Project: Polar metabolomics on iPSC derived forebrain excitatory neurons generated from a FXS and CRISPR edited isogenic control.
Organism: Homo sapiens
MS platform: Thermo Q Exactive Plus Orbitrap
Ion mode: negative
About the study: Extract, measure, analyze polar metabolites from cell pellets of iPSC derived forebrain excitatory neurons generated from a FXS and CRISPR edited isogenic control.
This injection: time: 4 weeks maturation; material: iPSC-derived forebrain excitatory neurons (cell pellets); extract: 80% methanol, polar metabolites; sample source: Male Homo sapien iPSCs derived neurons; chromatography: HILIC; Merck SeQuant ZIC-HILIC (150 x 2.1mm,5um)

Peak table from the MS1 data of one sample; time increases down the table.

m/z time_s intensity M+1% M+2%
272.944 447 3.3e4 - -
195.810 449 2.5e5 - -
199.804 449 1.5e5 - -
217.030 449 1.5e5 - -
173.008 449 9.8e4 - -
167.020 449 5.9e4 - -
219.088 449 5.0e4 - -
201.801 449 4.4e4 - -
71.012 449 4.3e4 - -
172.829 450 1.1e5 - -
94.003 450 1.1e5 - -
254.882 450 7.2e4 - -
212.883 450 6.8e4 - -
151.061 450 6.6e4 - -
137.046 450 6.6e4 - -
104.024 450 5.6e4 - -
107.037 450 5.2e4 - -
208.985 450 4.7e4 - -
93.045 450 3.6e4 - -
283.030 451 3.6e4 - -
103.002 452 2.8e5 - -
252.884 452 6.9e4 - -
236.105 452 4.5e4 - -
221.067 452 3.6e4 - -
260.998 452 5.2e4 - -
209.934 453 1.9e5 - -
211.931 453 6.9e4 - -
239.003 453 6.9e4 - -
257.925 453 6.4e4 - -
329.923 453 6.2e4 - -
262.996 453 6.1e4 - -
119.946 453 5.7e4 - -
226.012 453 5.4e4 - -
329.153 453 5.3e4 10 -
135.894 453 5.1e4 - -
149.035 453 4.6e4 - -
141.029 453 3.2e4 - -
328.169 453 2.7e5 19 31
253.086 453 7.0e4 - -
276.932 455 2.1e5 - -
336.899 455 1.6e5 21 -
293.055 455 1.3e5 7 41
224.020 455 8.5e4 - -
417.180 455 7.2e4 - -
311.045 455 6.3e4 - -
406.903 455 6.1e4 19 -
283.977 455 5.4e4 - -
212.928 455 5.3e4 - -
173.957 455 5.2e4 - -
143.035 455 5.0e4 - -
354.077 455 4.4e4 - -
259.921 455 4.2e4 - -
275.963 455 3.9e4 - -
335.902 455 3.6e4 - -
277.932 455 3.3e4 - -
258.921 455 2.1e5 - -
295.932 455 3.7e4 - -
110.975 456 1.6e5 - -
287.912 456 1.5e5 7 -
295.097 456 1.3e5 - -
140.871 456 1.0e5 - -
379.083 456 1.0e5 - -
311.912 456 9.7e4 - -
138.923 456 7.3e4 - -
112.922 456 6.8e4 - -
182.824 456 6.5e4 - -
281.980 456 6.5e4 - -
178.072 456 6.3e4 - -
289.070 456 6.1e4 - -
275.935 456 4.7e4 - -
362.027 456 4.6e4 - -
254.939 456 3.7e4 - -
260.918 456 3.5e4 - -
315.905 456 3.5e4 - -
274.094 456 3.2e4 - -
251.107 456 7.4e4 9 -
234.930 456 5.4e4 - -
293.935 456 4.8e4 - -
378.089 456 4.4e4 - -
202.038 457 2.5e5 - -
363.023 457 1.6e5 16 -
259.985 457 1.5e5 9 78
197.957 457 9.1e4 - -
204.036 457 8.8e4 - -
366.886 457 8.6e4 13 8
200.806 457 7.0e4 - -
146.863 457 4.3e4 - -
128.899 457 4.0e4 - -
110.925 459 8.9e4 - -
182.074 459 8.7e4 - -
157.907 459 7.7e4 - -
144.865 459 6.7e4 - -
82.960 459 5.0e4 - -
286.048 459 4.6e4 - -
418.113 459 4.6e4 16 36
74.961 459 4.5e4 - -
348.888 459 4.4e4 - -
208.845 459 3.9e4 - -
267.035 459 3.6e4 - -
441.001 459 3.3e4 - -
361.975 459 3.2e4 - -
294.888 459 3.2e4 - -
284.049 460 2.1e5 - -
310.902 460 2.1e5 - -
190.892 460 2.0e5 - -
292.892 460 1.8e5 - -
364.889 460 1.8e5 24 -
154.915 460 1.2e5 - -
145.061 460 7.2e4 - -
220.101 460 6.5e4 - -
198.808 460 5.7e4 - -
311.902 460 5.3e4 - -
107.037 460 4.2e4 - -
170.101 460 4.1e4 - -
139.006 460 3.4e4 - -
370.869 462 1.3e5 36 -
219.052 462 8.2e4 - -
193.072 462 7.8e4 - -
206.071 462 6.2e4 - -
217.058 462 4.8e4 - -
128.071 462 4.3e4 - -
149.035 462 4.2e4 - -
368.077 462 3.8e4 - -
304.016 462 3.3e4 - -
196.064 463 1.6e5 - -
266.804 463 9.9e4 - -
252.942 463 8.4e4 - -
288.877 463 7.0e4 - -
178.858 463 6.0e4 - -
430.836 463 4.7e4 - -
371.137 463 4.1e4 - -
286.048 463 3.7e4 - -
293.891 463 3.3e4 - -
286.880 465 1.1e5 - -
177.859 465 6.1e4 - -
163.039 465 6.1e4 - -
169.051 466 6.9e4 - -
112.984 466 4.4e4 - -
72.942 466 3.5e4 - -
148.863 468 2.8e5 - -
134.883 468 2.5e5 - -
135.944 468 1.3e5 - -
137.939 468 4.6e4 - -
442.867 468 4.1e4 - -
345.080 468 3.5e4 - -
156.029 468 3.5e4 - -
251.945 468 3.3e4 - -
104.034 468 3.3e4 - -
344.110 468 3.2e4 - -
176.056 469 2.0e5 - -
132.945 469 1.9e5 - -
174.946 469 1.8e5 - -
192.889 469 1.7e5 - -
233.924 469 1.6e5 - -
154.946 469 1.5e5 - -
234.921 469 1.3e5 - -
155.910 469 1.2e5 - -
152.883 469 1.2e5 - -
150.886 469 1.1e5 - -
346.891 469 1.1e5 - -
346.879 469 7.3e4 23 -
112.998 469 7.3e4 - -
262.784 469 7.1e4 - -
156.912 469 6.6e4 - -
264.781 469 5.6e4 - -
204.825 469 5.4e4 - -
98.973 469 4.7e4 - -
154.880 469 4.6e4 - -
260.787 469 4.4e4 - -
153.030 469 4.4e4 - -
176.858 469 4.1e4 - -
170.828 469 3.9e4 - -
272.795 469 3.4e4 - -
270.798 469 9.9e4 - -
268.801 471 1.5e5 - -
268.902 471 1.3e5 - -
175.996 471 1.1e5 - -
326.065 471 1.1e5 - -
180.859 471 8.9e4 - -
211.931 471 8.4e4 - -
174.860 471 6.6e4 - -
289.909 471 6.0e4 - -
143.053 471 5.5e4 - -
379.115 471 4.2e4 - -
179.859 471 4.1e4 - -
273.974 471 3.6e4 - -
285.910 471 3.2e4 - -
227.951 471 8.4e4 - -
229.948 471 6.9e4 - -
270.899 471 4.1e4 - -
318.011 471 3.4e4 - -
152.871 472 2.3e5 - -
209.934 472 2.0e5 - -
192.066 472 1.8e5 - -
102.018 472 1.6e5 - -
154.868 472 1.5e5 - -
116.034 472 1.4e5 - -
245.924 472 1.2e5 - -
88.003 472 1.2e5 - -
119.034 472 1.1e5 - -
